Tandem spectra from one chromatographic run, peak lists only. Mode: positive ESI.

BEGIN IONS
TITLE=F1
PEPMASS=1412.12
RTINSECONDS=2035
1403.986 23
1392.584 63
1389.081 46
1378.935 63
1375.179 63
1363.678 31
1358.257 100
1339.653 25
1338.420 76
1333.840 87
1332.011 24
1310.869 28
1150.880 37
998.426 30
996.679 25
748.187 43
745.263 27
401.106 23
END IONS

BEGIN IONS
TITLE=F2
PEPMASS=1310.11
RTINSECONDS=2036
1292.817 71
1291.955 64
1290.947 50
1290.158 59
1288.027 100
1286.326 100
1283.477 41
1281.921 56
1279.915 87
1278.794 60
1275.973 74
1273.606 60
1272.636 77
1264.664 45
1251.383 47
1237.497 54
1228.014 54
1197.776 69
END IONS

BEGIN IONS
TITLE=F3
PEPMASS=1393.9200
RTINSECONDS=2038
1376.341 57
1375.344 87
1374.016 66
1370.083 92
1361.169 85
1360.220 67
1357.555 64
1356.553 46
1355.780 100
1350.743 44
1334.058 38
1320.024 55
1304.417 54
1291.193 45
1253.082 56
1252.323 54
1201.533 47
1164.207 39
END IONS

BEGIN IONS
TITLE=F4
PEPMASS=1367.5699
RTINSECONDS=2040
1349.889 87
1348.615 53
1347.546 45
1345.718 71
1342.707 58
1340.869 42
1337.680 47
1335.456 59
1334.678 46
1329.907 54
1327.204 55
1321.863 100
1299.850 50
1280.516 63
1272.660 73
1257.215 43
1238.726 57
705.239 54
END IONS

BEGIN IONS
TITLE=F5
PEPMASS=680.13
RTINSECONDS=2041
670.381 9
663.536 31
662.499 63
661.280 100
647.213 9
643.742 9
642.864 8
635.396 11
633.400 10
624.471 10
623.421 13
621.281 14
619.939 27
618.595 20
617.211 12
593.462 15
580.796 14
516.341 11
END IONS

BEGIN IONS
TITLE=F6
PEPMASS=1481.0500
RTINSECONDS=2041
1463.940 13
1463.046 21
1461.678 22
1454.148 19
1449.132 80
1448.316 100
1445.213 19
1442.893 17
1427.704 29
1424.981 17
1419.750 14
1418.823 14
1414.971 14
1414.089 29
1343.904 21
1305.891 15
1269.538 18
911.368 21
END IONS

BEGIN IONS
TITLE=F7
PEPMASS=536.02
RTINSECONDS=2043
519.857 3
518.898 100
517.258 13
503.017 45
415.056 2
363.323 3
298.748 7
281.082 69
END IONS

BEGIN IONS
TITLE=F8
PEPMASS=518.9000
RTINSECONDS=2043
503.072 53
415.047 3
298.802 11
281.059 100
221.059 3
END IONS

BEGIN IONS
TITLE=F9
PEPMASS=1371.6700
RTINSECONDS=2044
1351.302 53
1347.795 43
1331.536 43
1329.468 32
1324.811 48
1323.219 44
1314.030 100
1310.627 35
1309.742 36
1275.861 33
1268.260 30
1256.448 31
1246.177 30
1231.875 40
1217.632 29
1182.991 38
1111.900 29
654.386 30
END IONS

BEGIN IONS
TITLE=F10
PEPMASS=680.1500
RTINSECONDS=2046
663.324 48
662.424 100
661.543 66
660.827 63
643.121 14
635.422 26
634.126 30
633.342 18
624.285 18
623.586 24
620.488 18
619.464 17
604.778 12
593.499 16
564.165 13
516.522 16
509.007 14
485.536 23
END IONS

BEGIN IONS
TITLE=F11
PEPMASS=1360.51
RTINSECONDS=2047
1341.896 54
1340.568 62
1338.885 55
1336.938 27
1336.013 100
1330.681 26
1328.830 36
1326.632 78
1322.966 33
1317.553 30
1315.219 38
1312.571 28
1305.075 31
1304.250 37
1299.377 28
1260.318 26
1246.651 27
943.206 26
END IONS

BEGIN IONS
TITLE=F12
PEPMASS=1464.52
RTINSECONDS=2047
1446.618 22
1444.958 40
1440.452 33
1439.441 53
1433.970 25
1431.864 100
1429.395 74
1424.663 32
1421.776 59
1418.905 30
1413.117 39
1402.071 33
1380.111 22
1358.942 25
1351.823 45
1346.789 21
1039.053 21
601.161 26
END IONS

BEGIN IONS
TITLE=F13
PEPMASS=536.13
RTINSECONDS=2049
519.868 4
518.900 100
517.268 12
503.028 47
363.318 3
298.920 7
281.032 73
END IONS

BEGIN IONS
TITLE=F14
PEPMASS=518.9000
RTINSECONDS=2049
502.949 52
415.167 3
281.018 100
221.016 4
END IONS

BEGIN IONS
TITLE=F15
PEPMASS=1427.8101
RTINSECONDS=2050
1406.454 17
1396.738 100
1395.135 15
1392.572 18
1391.557 37
1390.323 34
1387.867 22
1384.961 31
1379.920 68
1373.178 21
1368.992 30
1354.539 24
1351.425 12
1272.921 20
1265.005 12
1231.586 25
1147.727 12
1059.359 12
END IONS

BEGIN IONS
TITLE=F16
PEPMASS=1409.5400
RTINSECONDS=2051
1391.320 16
1390.487 19
1389.545 20
1380.744 36
1377.414 15
1375.232 16
1372.392 21
1369.251 15
1366.680 100
1349.534 17
1348.445 19
1328.719 27
1301.516 31
1289.896 14
1271.779 26
1221.241 22
1206.739 18
980.730 23
END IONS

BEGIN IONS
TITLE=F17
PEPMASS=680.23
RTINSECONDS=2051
669.469 8
663.410 45
662.451 70
661.557 100
660.885 39
652.505 8
643.992 9
643.196 23
634.805 11
633.774 15
623.506 18
622.756 21
621.457 16
620.489 12
619.370 11
606.371 9
548.270 8
537.451 9
END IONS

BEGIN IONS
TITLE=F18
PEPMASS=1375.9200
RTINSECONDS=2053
1356.700 67
1355.811 48
1351.133 38
1349.290 60
1342.300 58
1337.991 37
1335.372 45
1334.013 100
1327.337 73
1311.827 92
1309.736 59
1305.785 39
1298.086 37
1266.484 45
1257.233 41
1251.649 43
1174.359 40
996.995 47
END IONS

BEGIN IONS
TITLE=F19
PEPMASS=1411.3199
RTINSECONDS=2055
1393.338 24
1392.474 50
1391.057 41
1389.976 27
1380.064 40
1376.839 52
1373.670 100
1366.734 70
1363.751 59
1353.092 85
1348.702 28
1336.580 27
1329.420 29
1318.453 31
1234.557 24
1192.671 82
1088.390 25
995.093 26
END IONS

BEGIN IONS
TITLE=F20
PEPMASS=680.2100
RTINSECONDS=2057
669.275 10
663.304 49
662.435 80
661.421 100
643.450 15
635.372 15
623.295 17
622.606 13
621.572 12
620.362 16
619.289 15
608.514 14
603.814 12
592.924 13
562.770 13
516.272 11
485.266 17
309.236 12
END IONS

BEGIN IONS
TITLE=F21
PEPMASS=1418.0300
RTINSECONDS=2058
1400.460 24
1399.182 100
1398.322 76
1397.553 35
1392.084 85
1389.746 48
1388.384 58
1386.183 57
1385.325 59
1380.281 60
1373.064 29
1367.390 26
1344.855 26
1308.387 42
1277.081 44
1192.186 24
1185.324 30
826.056 32
END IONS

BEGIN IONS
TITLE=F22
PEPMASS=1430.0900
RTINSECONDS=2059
1412.711 51
1410.830 32
1409.484 26
1408.253 22
1396.512 43
1393.790 100
1392.666 29
1389.024 41
1381.925 86
1370.543 26
1362.991 49
1358.427 34
1350.937 65
1343.660 23
1330.193 28
1199.497 32
1082.314 21
910.277 25
END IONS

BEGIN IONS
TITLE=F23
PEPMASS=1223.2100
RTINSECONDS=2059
1204.594 18
1203.653 40
1172.868 18
1163.064 14
1152.817 11
1130.788 17
1114.699 14
1092.181 13
1090.947 40
1089.977 100
1009.232 11
991.205 13
989.983 50
979.042 17
977.965 23
890.111 24
879.036 11
878.031 33
END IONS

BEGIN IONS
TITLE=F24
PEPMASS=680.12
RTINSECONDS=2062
678.570 17
670.383 23
663.469 35
662.531 100
661.474 84
649.658 14
648.925 14
643.415 26
623.428 19
622.730 16
621.592 20
620.438 27
619.232 15
616.272 16
593.593 17
581.128 16
567.161 22
485.282 14
END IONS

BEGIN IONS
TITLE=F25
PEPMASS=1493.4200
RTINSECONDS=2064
1474.255 5
1467.387 6
1465.876 9
1464.302 25
1463.683 5
1461.473 5
1455.738 5
1450.703 7
1445.484 13
1442.993 100
1431.380 6
1430.513 15
1394.442 7
1367.697 7
1299.762 40
955.560 20
942.423 14
866.583 5
END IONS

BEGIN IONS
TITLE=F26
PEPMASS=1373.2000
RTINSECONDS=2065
1355.608 95
1353.516 47
1347.833 60
1343.043 45
1337.404 46
1334.513 60
1324.295 46
1322.376 83
1313.337 51
1308.681 100
1307.615 49
1303.317 97
1292.456 39
1262.494 41
1249.090 42
1168.662 42
1158.047 36
940.122 39
END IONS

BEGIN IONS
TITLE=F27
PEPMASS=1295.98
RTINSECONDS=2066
1277.544 79
1276.650 100
1272.917 27
1271.751 27
1269.666 81
1263.074 42
1259.348 52
1252.343 49
1245.009 65
1241.676 71
1237.769 39
1236.500 27
1227.227 31
1207.649 57
1206.323 27
1193.428 31
1172.661 33
1050.412 34
END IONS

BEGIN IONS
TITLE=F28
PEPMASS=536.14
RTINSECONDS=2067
519.927 12
518.916 100
517.277 5
504.077 8
503.003 45
298.745 9
282.134 8
281.077 78
END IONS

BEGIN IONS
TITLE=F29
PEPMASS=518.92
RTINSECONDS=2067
503.017 58
415.137 4
298.743 14
281.023 100
221.139 3
END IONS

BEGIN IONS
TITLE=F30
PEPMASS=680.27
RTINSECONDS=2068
671.039 17
670.130 18
666.666 16
663.349 95
662.326 100
661.496 90
660.831 36
644.040 16
637.367 16
636.553 16
624.197 30
623.190 35
621.755 15
621.052 35
619.216 24
611.970 12
594.442 13
485.225 19
END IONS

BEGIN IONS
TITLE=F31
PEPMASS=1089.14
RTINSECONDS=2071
1071.471 63
1070.571 59
1069.796 89
1069.028 32
1060.006 24
1057.756 25
1049.223 34
1043.788 33
1034.398 22
1031.595 44
1025.618 22
997.510 24
996.704 22
988.049 52
893.645 100
875.745 46
874.995 45
631.596 41
END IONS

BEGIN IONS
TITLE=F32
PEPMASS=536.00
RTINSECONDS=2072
519.861 2
518.904 100
517.204 5
502.994 50
415.080 2
298.846 9
281.047 69
END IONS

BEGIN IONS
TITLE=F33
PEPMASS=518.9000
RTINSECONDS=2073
502.963 54
415.154 3
341.005 2
298.786 10
281.042 100
221.108 3
END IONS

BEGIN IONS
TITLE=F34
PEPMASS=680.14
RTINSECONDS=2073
669.689 11
663.425 33
662.437 78
661.304 100
660.467 18
649.359 9
648.500 15
647.306 11
635.115 14
624.261 13
623.343 24
622.591 10
621.521 16
620.430 18
619.608 11
611.811 10
565.261 9
536.437 9
END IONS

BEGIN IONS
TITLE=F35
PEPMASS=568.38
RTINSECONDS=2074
551.455 40
550.323 77
549.313 55
537.350 10
532.162 16
530.968 14
523.224 18
521.977 10
508.585 9
507.309 13
495.486 10
476.362 100
457.352 9
448.672 21
355.096 13
338.923 10
309.354 10
299.353 8
END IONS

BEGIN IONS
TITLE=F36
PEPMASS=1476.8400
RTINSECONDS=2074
1465.982 11
1459.462 15
1458.336 21
1457.476 15
1456.799 23
1452.254 17
1450.054 100
1445.149 99
1441.451 11
1434.622 32
1430.671 12
1389.202 62
1377.531 18
1372.298 28
1356.274 16
1348.969 14
1341.748 11
1160.678 86
END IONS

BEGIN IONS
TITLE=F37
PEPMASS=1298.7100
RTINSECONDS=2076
1281.738 54
1280.867 42
1279.890 100
1279.064 56
1272.348 29
1271.377 33
1267.303 25
1265.998 52
1265.058 43
1262.325 80
1261.517 49
1250.677 90
1249.534 39
1245.627 26
1239.575 42
1235.635 78
1227.923 25
1148.592 22
END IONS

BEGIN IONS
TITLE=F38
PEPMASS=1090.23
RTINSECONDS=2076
1072.649 66
1071.488 84
1070.652 69
1054.676 28
1053.686 45
1043.960 30
1016.862 28
1010.003 32
998.499 23
990.720 61
988.122 25
978.689 51
775.435 60
683.645 24
653.586 24
633.535 67
632.590 45
631.444 100
END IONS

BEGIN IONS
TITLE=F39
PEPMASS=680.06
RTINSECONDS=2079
669.749 11
663.476 25
662.553 47
661.477 100
660.631 38
646.977 12
644.097 11
643.281 27
635.542 16
633.479 22
623.414 31
622.379 10
621.569 20
619.196 22
567.187 12
542.822 14
491.516 10
485.072 11
END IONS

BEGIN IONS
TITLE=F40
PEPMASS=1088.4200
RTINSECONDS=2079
1071.198 57
1070.161 80
1068.722 100
1056.522 32
1050.865 47
1028.724 23
1010.542 19
997.777 26
996.918 23
989.123 21
988.483 41
921.728 20
893.290 22
892.257 84
875.113 50
857.584 19
816.354 19
807.333 23
END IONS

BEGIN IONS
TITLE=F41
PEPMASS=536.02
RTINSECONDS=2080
518.916 100
517.255 3
503.002 47
415.063 2
341.082 2
298.846 8
281.044 69
END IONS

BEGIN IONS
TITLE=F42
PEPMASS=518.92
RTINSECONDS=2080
503.070 70
415.049 4
341.067 3
298.725 12
297.066 2
281.026 100
221.082 2
END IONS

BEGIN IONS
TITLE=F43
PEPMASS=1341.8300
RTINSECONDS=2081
1324.997 30
1322.947 59
1321.930 60
1318.648 29
1316.313 34
1312.746 32
1311.089 100
1305.521 49
1303.936 50
1263.972 29
1258.634 29
1254.477 30
1177.764 33
1084.176 72
1028.829 80
914.238 89
803.636 52
555.159 28
END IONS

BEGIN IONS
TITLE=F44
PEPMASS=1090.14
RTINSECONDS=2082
1072.945 12
1071.558 20
1070.690 28
999.918 11
998.695 25
990.505 38
989.250 22
988.006 7
979.122 25
978.339 24
875.589 9
775.294 32
653.561 8
633.562 36
632.473 54
631.521 100
613.518 7
581.966 10
END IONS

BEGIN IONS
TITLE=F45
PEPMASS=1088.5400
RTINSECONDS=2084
1070.438 100
1069.376 94
1068.378 54
1067.061 26
1054.501 46
1051.601 47
1043.552 32
1034.016 27
1024.234 26
1010.689 27
997.771 30
997.102 35
988.742 33
987.977 38
980.616 28
892.452 88
873.863 38
613.355 31
END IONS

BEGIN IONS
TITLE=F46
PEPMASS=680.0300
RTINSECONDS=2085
671.390 9
669.848 11
663.446 9
662.430 56
661.360 100
660.285 14
649.490 7
647.352 10
640.257 7
632.729 10
623.277 14
621.604 16
620.475 11
619.330 11
618.371 7
551.401 8
525.390 7
485.344 16
END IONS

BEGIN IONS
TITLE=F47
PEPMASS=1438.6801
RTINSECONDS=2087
1420.729 23
1419.547 17
1418.635 16
1415.767 32
1412.576 65
1410.203 43
1408.823 16
1403.424 14
1398.332 38
1395.603 20
1392.523 16
1376.115 13
1366.733 15
1332.087 16
1319.649 100
1269.950 28
1188.254 15
839.374 14
END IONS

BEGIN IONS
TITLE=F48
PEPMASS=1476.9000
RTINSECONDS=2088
1458.672 61
1457.372 66
1456.051 39
1454.730 28
1453.058 27
1452.223 27
1450.465 35
1448.676 44
1447.957 31
1442.243 100
1438.599 39
1427.678 28
1421.630 37
1404.912 36
1383.867 29
1348.244 60
1250.840 35
1244.168 40
END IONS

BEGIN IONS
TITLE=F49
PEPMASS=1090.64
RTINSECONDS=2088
1072.894 19
1071.660 29
1070.910 25
999.290 36
991.255 31
990.446 30
989.253 17
988.342 26
979.215 32
978.444 24
894.282 51
776.486 14
775.452 70
683.547 20
653.581 54
633.525 100
632.618 44
631.492 86
END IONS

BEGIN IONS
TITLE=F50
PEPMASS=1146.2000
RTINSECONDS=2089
1129.908 42
1128.719 30
1127.948 98
1126.888 59
1122.743 30
1118.230 71
1117.297 100
1116.562 31
1113.721 42
1109.384 47
1104.517 28
1103.731 44
1102.923 95
1102.205 40
1100.622 27
1083.412 25
900.466 32
868.277 27
END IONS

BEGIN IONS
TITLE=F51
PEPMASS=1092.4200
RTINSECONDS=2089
1082.519 19
1081.604 16
1073.490 18
1011.241 18
1010.341 37
1009.444 17
991.462 48
990.466 47
989.361 28
776.454 22
775.425 47
656.627 15
655.585 51
654.530 42
653.533 100
633.545 19
631.479 23
613.437 31
END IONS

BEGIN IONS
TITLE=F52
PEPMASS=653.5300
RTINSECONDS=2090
635.643 10
617.349 5
472.426 11
471.395 35
470.458 16
469.398 100
454.694 4
454.075 16
453.313 81
451.380 28
429.411 11
427.359 9
417.475 3
411.292 5
381.190 3
287.322 5
269.229 31
208.860 4
END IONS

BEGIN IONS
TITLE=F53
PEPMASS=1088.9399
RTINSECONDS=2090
1071.724 28
1070.542 76
1069.529 26
1060.356 13
1056.569 12
1030.691 14
1021.567 25
1017.728 12
997.782 12
989.924 17
987.246 25
978.486 24
893.503 16
890.181 14
876.346 12
875.228 47
775.524 20
631.554 100
END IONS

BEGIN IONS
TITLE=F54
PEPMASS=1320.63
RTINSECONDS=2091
1302.796 7
1301.495 6
1300.733 7
1288.441 8
1276.493 6
1272.828 8
1272.205 7
1252.233 6
1197.422 7
1191.094 7
1189.940 100
1090.028 40
1079.023 6
1077.997 18
990.001 24
977.881 15
966.007 6
878.015 13
END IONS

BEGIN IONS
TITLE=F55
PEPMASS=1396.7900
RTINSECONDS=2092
1378.260 39
1376.503 31
1370.954 54
1368.525 100
1366.098 92
1364.945 90
1364.228 54
1363.010 69
1360.842 81
1359.802 38
1351.219 31
1348.384 44
1333.081 51
1299.576 50
1285.242 38
1265.078 31
1246.736 32
1111.258 39
END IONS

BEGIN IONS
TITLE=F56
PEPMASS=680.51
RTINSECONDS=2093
663.400 68
662.457 94
661.400 100
651.225 22
645.443 34
643.919 19
637.436 19
636.480 30
624.357 41
623.473 29
621.680 37
620.666 25
619.391 22
615.036 20
585.089 24
567.316 28
563.465 20
543.992 21
END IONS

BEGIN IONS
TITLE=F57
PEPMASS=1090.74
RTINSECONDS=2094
1072.615 19
1070.844 15
1040.514 16
1009.410 16
1000.016 18
999.199 34
991.806 24
990.786 100
989.414 38
978.818 40
776.600 19
775.373 52
684.331 16
653.582 38
633.523 92
632.531 63
631.444 79
613.512 26
END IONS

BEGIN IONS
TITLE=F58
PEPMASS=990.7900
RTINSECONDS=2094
982.272 12
965.260 16
908.157 12
899.286 100
897.594 47
889.178 77
888.181 9
858.201 13
798.495 13
775.400 50
739.923 19
679.405 12
615.763 15
598.219 9
582.301 10
429.151 20
394.304 42
352.344 14
END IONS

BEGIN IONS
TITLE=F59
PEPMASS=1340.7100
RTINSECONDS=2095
1322.620 100
1321.685 97
1311.824 34
1311.035 24
1308.319 22
1306.932 22
1304.130 22
1303.446 22
1302.495 32
1296.280 61
1292.727 36
1286.052 50
1263.847 24
1229.469 26
1168.177 23
1062.256 23
676.325 24
626.324 23
END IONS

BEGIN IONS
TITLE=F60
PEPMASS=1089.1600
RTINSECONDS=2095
1070.995 11
1070.084 15
1051.347 14
1000.274 8
999.353 8
997.182 19
988.948 16
988.194 19
987.488 16
986.398 13
978.732 10
977.834 20
875.137 9
801.734 8
775.509 37
632.525 11
631.518 100
613.637 9
END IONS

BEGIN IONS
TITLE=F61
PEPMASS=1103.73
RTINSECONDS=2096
1021.554 2
1011.914 15
1011.198 17
1010.383 40
1003.297 8
1002.358 42
1001.515 55
1000.595 17
989.854 4
982.350 8
981.420 22
919.201 3
910.138 5
909.460 7
908.451 2
890.245 29
889.310 100
787.706 4
END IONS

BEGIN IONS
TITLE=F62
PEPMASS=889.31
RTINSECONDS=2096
880.344 6
864.882 3
860.592 8
859.742 36
832.523 5
816.845 3
807.954 3
798.680 10
797.983 10
797.110 85
788.625 22
787.732 100
779.070 3
758.968 3
724.461 3
706.154 3
705.346 7
613.339 3
END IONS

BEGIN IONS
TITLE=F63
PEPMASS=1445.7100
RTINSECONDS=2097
1427.915 47
1426.945 36
1425.984 22
1418.637 66
1415.462 23
1413.445 23
1409.788 51
1408.231 44
1407.052 58
1402.366 84
1401.039 69
1394.935 37
1384.178 23
1378.441 63
1373.998 65
1370.929 26
1363.452 22
1356.383 100
END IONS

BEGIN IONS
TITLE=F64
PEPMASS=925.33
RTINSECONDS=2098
907.453 43
897.847 29
881.543 100
864.909 27
799.569 28
751.370 32
617.387 26
529.538 27
485.218 38
469.321 61
397.322 31
387.281 27
379.294 25
353.256 35
335.166 74
319.367 27
299.201 49
265.279 48
END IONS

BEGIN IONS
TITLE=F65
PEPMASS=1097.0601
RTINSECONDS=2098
1079.458 80
1078.521 85
1077.303 36
1063.505 31
1059.782 27
1049.524 34
1037.884 27
1027.384 26
1004.899 48
1002.901 56
996.114 41
994.994 99
994.003 100
974.886 31
973.409 33
902.030 45
882.680 29
881.240 37
END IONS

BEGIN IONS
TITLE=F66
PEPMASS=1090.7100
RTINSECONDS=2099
1082.020 15
1073.373 16
1009.500 24
1000.516 18
999.440 39
991.800 18
991.161 19
990.430 49
989.362 45
978.884 44
776.318 22
775.300 64
653.589 55
634.538 31
633.462 100
632.446 64
631.531 95
613.397 18
END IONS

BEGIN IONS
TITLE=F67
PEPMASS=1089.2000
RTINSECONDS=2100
1079.934 18
1071.528 13
1070.639 38
1069.461 20
1052.545 15
1040.254 18
997.418 39
995.829 15
988.766 29
988.054 47
987.181 46
981.556 14
978.193 19
975.716 13
888.427 13
875.397 51
632.434 26
631.491 100
END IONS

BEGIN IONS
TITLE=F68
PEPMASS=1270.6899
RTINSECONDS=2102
1252.650 68
1251.860 43
1250.936 100
1249.782 50
1249.053 38
1242.434 66
1238.659 69
1237.557 88
1234.548 47
1232.769 37
1224.488 34
1210.801 39
1209.839 34
1200.917 47
1163.340 34
1133.439 53
1121.568 32
1119.617 36
END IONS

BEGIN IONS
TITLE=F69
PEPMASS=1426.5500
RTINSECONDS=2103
1424.096 100
1408.516 19
1407.402 24
1406.573 56
1404.546 29
1398.901 37
1395.385 20
1394.633 32
1392.656 39
1381.806 65
1374.121 43
1365.268 23
1353.318 23
1343.527 21
1319.161 42
1292.829 44
1154.698 36
1002.802 21
END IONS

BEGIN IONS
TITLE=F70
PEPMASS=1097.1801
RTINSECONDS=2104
1079.478 16
1078.460 20
1077.668 21
1066.246 16
1065.112 19
1063.642 14
1004.576 29
1003.751 34
998.994 17
995.400 28
994.262 100
978.892 57
974.476 24
902.343 19
889.443 14
883.144 21
882.426 22
881.455 38
END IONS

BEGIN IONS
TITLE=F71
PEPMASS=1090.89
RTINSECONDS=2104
1077.873 14
1009.867 30
999.762 39
991.283 52
990.514 85
988.957 33
979.515 33
978.830 45
970.382 17
878.130 16
775.385 62
653.547 91
634.402 38
633.464 100
632.462 51
631.514 91
613.524 37
510.309 21
END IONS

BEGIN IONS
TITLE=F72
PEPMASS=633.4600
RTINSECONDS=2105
616.693 21
615.607 100
614.574 63
613.462 5
432.442 7
431.315 3
390.232 4
389.269 4
372.357 4
188.036 2
END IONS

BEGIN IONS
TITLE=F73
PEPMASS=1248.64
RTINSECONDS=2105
1230.934 73
1229.922 100
1228.815 76
1218.505 25
1212.571 25
1211.555 23
1204.035 46
1190.560 35
1189.284 26
1188.273 25
1187.475 25
1184.636 29
1183.637 26
1132.526 29
1130.776 34
1080.425 24
1032.123 37
1021.103 27
END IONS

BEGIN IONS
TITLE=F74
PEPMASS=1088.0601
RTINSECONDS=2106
1080.566 23
1070.614 20
1069.422 44
1068.549 22
1010.246 19
997.374 53
996.740 47
995.912 77
989.074 20
988.062 91
987.367 100
986.348 93
909.795 22
895.908 20
889.127 20
875.665 33
874.958 36
866.422 21
END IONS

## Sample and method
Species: Prochlorococcus marinus
MS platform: LTQ XL
Study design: Total lipid extract of a Prochlorococcus marinus MIT 9215 culture profiled for intact polar lipids in positive ion mode. Single run, no comparison groups.
Preparation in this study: Total lipid extract of culture; LTQ XL mass spectrometry, positive ion mode.
This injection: method: LTQ XL, positive mode; material: culture cells; strain: MIT 9215; extract: total lipid extract
Study: Prochlorococcus marinus str. MIT 9215 TLE positive mode
MassIVE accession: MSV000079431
